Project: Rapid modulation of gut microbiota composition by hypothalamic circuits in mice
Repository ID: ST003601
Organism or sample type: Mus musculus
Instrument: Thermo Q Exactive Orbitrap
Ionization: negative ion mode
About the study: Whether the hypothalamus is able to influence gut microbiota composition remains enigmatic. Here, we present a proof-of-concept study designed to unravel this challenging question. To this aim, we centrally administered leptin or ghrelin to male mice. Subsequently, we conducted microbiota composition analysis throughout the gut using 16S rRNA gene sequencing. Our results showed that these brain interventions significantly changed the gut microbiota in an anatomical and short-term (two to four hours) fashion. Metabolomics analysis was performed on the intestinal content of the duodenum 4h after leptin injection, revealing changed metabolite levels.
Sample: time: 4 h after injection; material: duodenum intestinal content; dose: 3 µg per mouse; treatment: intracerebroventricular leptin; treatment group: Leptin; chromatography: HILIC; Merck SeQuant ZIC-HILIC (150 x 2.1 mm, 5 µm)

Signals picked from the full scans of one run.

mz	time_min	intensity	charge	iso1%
153.0317	2.61	5.8e4	-	-
513.2524	2.66	7.9e5	-	-
699.4993	2.66	7.1e5	-	-
390.1595	2.66	7.0e5	-	-
290.1067	2.66	6.5e5	-	-
250.0682	2.66	6.5e5	-	-
193.0513	2.66	6.4e5	-	-
132.8692	2.66	4.6e5	-	-
244.0288	2.66	4.5e5	-	-
362.1646	2.66	3.6e5	-	-
725.5142	2.66	3.5e5	-	-
225.0467	2.66	3.4e5	-	-
235.0650	2.66	2.8e5	-	-
134.8663	2.66	2.6e5	-	-
431.1930	2.66	2.1e5	-	-
179.0030	2.66	2.0e5	-	-
137.0468	2.66	1.8e5	-	-
609.3667	2.66	1.8e5	-	-
137.0370	2.66	1.6e5	-	-
90.9810	2.66	1.5e5	-	-
318.1130	2.66	1.1e5	-	-
344.1830	2.66	1.1e5	-	-
91.0107	2.66	1.0e5	-	-
92.9756	2.66	7.9e4	-	-
125.0006	2.66	6.4e4	-	-
182.9756	2.66	6.0e4	-	-
419.2289	2.72	5.5e5	1	25
314.1723	2.72	2.8e5	-	-
188.0573	2.72	6.7e4	-	-
138.0573	2.77	4.1e5	-	-
414.1994	2.77	3.7e5	-	-
293.0779	2.77	3.7e5	-	-
308.0987	2.77	2.4e5	-	-
174.0417	2.77	1.5e5	-	-
298.1773	2.77	1.1e5	-	-
112.9911	2.77	7.8e4	-	-
263.0038	2.77	5.9e4	-	-
175.0257	2.83	8.6e5	-	-
164.0132	2.83	6.8e5	-	-
134.0506	2.83	6.7e5	-	-
443.1925	2.83	4.6e5	1	30
135.0326	2.83	3.2e5	-	-
507.2233	2.83	3.1e5	-	-
191.0320	2.83	2.8e5	-	-
429.1770	2.83	2.3e5	-	-
166.0101	2.83	2.0e5	-	-
254.0492	2.83	1.9e5	-	-
91.9909	2.83	1.5e5	-	-
129.0336	2.83	1.2e5	-	-
322.1336	2.83	7.4e4	-	-
109.0420	2.83	4.7e4	-	-
215.1041	2.88	7.3e5	1	9
80.9753	2.88	7.3e5	-	-
161.0457	2.88	7.1e5	-	-
289.0862	2.88	4.7e5	-	-
336.1486	2.88	3.4e5	-	-
276.0546	2.88	3.4e5	-	-
509.2754	2.88	2.6e5	-	-
196.0211	2.88	2.5e5	-	-
325.1020	2.88	2.1e5	-	-
161.0417	2.88	1.8e5	-	-
163.0484	2.88	1.2e5	-	-
278.0992	2.88	1.1e5	-	-
250.0755	2.88	9.9e4	-	-
85.0048	2.88	6.9e4	-	-
110.0261	2.88	4.6e4	-	-
194.0134	2.88	4.3e4	-	-
228.9019	2.88	3.7e4	-	-
393.0651	2.93	7.3e5	-	-
401.1820	2.93	3.3e5	-	-
405.2131	2.93	2.7e5	-	-
210.0568	2.93	2.3e5	-	-
541.1959	2.93	1.9e5	-	-
556.2958	2.93	9.4e4	-	-
187.0623	2.93	5.2e4	-	-
209.0673	2.93	3.3e4	-	-
303.0028	2.99	8.0e5	-	-
111.9765	2.99	5.0e5	-	-
327.0869	2.99	4.7e5	-	-
79.9577	2.99	4.3e5	-	-
159.0309	2.99	2.8e5	-	-
224.8039	2.99	2.5e5	-	-
80.9655	2.99	2.1e5	-	-
461.1090	2.99	2.1e5	-	-
273.1089	2.99	2.0e5	-	-
294.0288	2.99	1.7e5	-	-
226.8018	2.99	1.6e5	-	-
317.0190	2.99	1.3e5	-	-
531.2108	2.99	1.2e5	-	-
610.2754	2.99	1.2e5	-	-
95.9529	2.99	1.2e5	-	-
183.0051	2.99	1.2e5	-	-
156.0677	2.99	4.2e4	-	-
125.0369	2.99	3.8e4	-	-
318.9322	3.04	7.8e5	-	-
242.0229	3.04	4.6e5	-	-
193.0361	3.04	2.5e5	-	-
441.1765	3.04	2.2e5	-	-
229.0062	3.04	1.9e5	-	-
162.0571	3.04	1.6e5	-	-
294.0942	3.04	1.3e5	-	-
267.0751	3.04	9.9e4	-	-
274.0928	3.04	8.2e4	-	-
110.9706	3.04	8.2e4	-	-
182.9977	3.09	2.8e5	-	-
428.1345	3.09	1.6e5	-	-
228.9851	3.09	1.5e5	-	-
284.1615	3.09	1.4e5	-	-
479.1927	3.09	7.3e4	-	-
90.9935	3.09	3.8e4	-	-
115.9220	3.09	3.8e4	-	-
136.0528	3.15	6.6e4	-	-
171.0787	3.15	4.5e4	-	-
436.1686	3.20	4.1e5	-	-
394.2966	3.20	4.0e5	-	-
241.0124	3.26	7.0e5	-	-
223.0651	3.26	6.0e5	-	-
373.1732	3.26	5.3e5	-	-
179.9982	3.26	4.9e5	-	-
216.9817	3.26	4.2e5	-	-
409.1498	3.26	3.9e5	-	-
305.0813	3.26	3.4e5	-	-
323.0595	3.26	3.3e5	-	-
338.1122	3.26	3.3e5	-	-
193.0184	3.26	3.0e5	-	-
243.0092	3.26	2.5e5	-	-
261.0072	3.26	2.3e5	-	-
719.4677	3.26	2.2e5	1	47
246.9924	3.26	2.1e5	-	-
433.2084	3.26	2.1e5	-	-
61.9865	3.26	1.4e5	-	-
261.0192	3.26	1.3e5	-	-
267.0275	3.26	1.1e5	-	-
138.9718	3.26	9.4e4	-	-
125.0005	3.26	7.2e4	-	-
277.0030	3.26	7.0e4	-	-
137.0255	3.26	5.4e4	-	-
445.2083	3.31	8.7e5	-	-
238.0547	3.31	8.1e5	-	-
302.1357	3.31	8.0e5	-	-
364.1801	3.31	7.2e5	-	-
554.3167	3.31	5.9e5	-	-
333.0077	3.31	5.8e5	-	-
164.9873	3.31	5.8e5	-	-
220.9628	3.31	5.6e5	-	-
400.1074	3.31	5.4e5	-	-
515.2676	3.31	5.3e5	-	-
294.1016	3.31	5.0e5	-	-
308.1174	3.31	4.9e5	-	-
362.1645	3.31	4.8e5	-	-
174.0240	3.31	4.6e5	-	-
379.2128	3.31	4.6e5	-	-
527.2681	3.31	4.4e5	-	-
130.9312	3.31	4.3e5	-	-
429.2131	3.31	4.1e5	-	-
374.1647	3.31	4.0e5	-	-
311.1686	3.31	3.9e5	-	-
183.0072	3.31	3.8e5	-	-
334.1330	3.31	3.8e5	-	-
160.0626	3.31	3.7e5	-	-
296.9816	3.31	3.6e5	-	-
325.1844	3.31	3.3e5	-	-
231.9319	3.31	3.3e5	-	-
84.0096	3.31	3.3e5	-	-
196.0212	3.31	3.2e5	-	-
124.5755	3.31	3.1e5	-	-
390.1595	3.31	3.1e5	-	-
276.0911	3.31	3.1e5	-	-
677.3567	3.31	2.9e5	-	-
163.0259	3.31	2.7e5	-	-
360.1490	3.31	2.7e5	-	-
120.9978	3.31	2.6e5	-	-
142.9997	3.31	2.5e5	-	-
556.3321	3.31	2.5e5	1	37
73.0296	3.31	2.5e5	-	-
122.9771	3.31	2.5e5	-	-
310.9318	3.31	2.5e5	-	-
167.0360	3.31	2.5e5	-	-
339.2004	3.31	2.4e5	-	-
370.1334	3.31	2.3e5	-	-
134.8960	3.31	2.2e5	-	-
190.0189	3.31	2.1e5	-	-
245.0125	3.31	2.1e5	-	-
376.1440	3.31	2.1e5	-	-
404.1754	3.31	2.0e5	-	-
747.4972	3.31	2.0e5	1	68
133.0519	3.31	1.9e5	-	-
408.1520	3.31	1.9e5	-	-
145.0517	3.31	1.8e5	-	-
96.9611	3.31	1.8e5	-	-
63.9925	3.31	1.7e5	-	-
72.9933	3.31	1.7e5	-	-
107.9951	3.31	1.6e5	-	-
300.0184	3.31	1.5e5	-	-
509.2398	3.31	1.4e5	-	-
352.1074	3.31	1.4e5	-	-
465.3050	3.31	1.4e5	-	-
166.0155	3.31	1.4e5	-	-
690.3188	3.31	1.3e5	-	-
721.4825	3.31	1.2e5	1	54
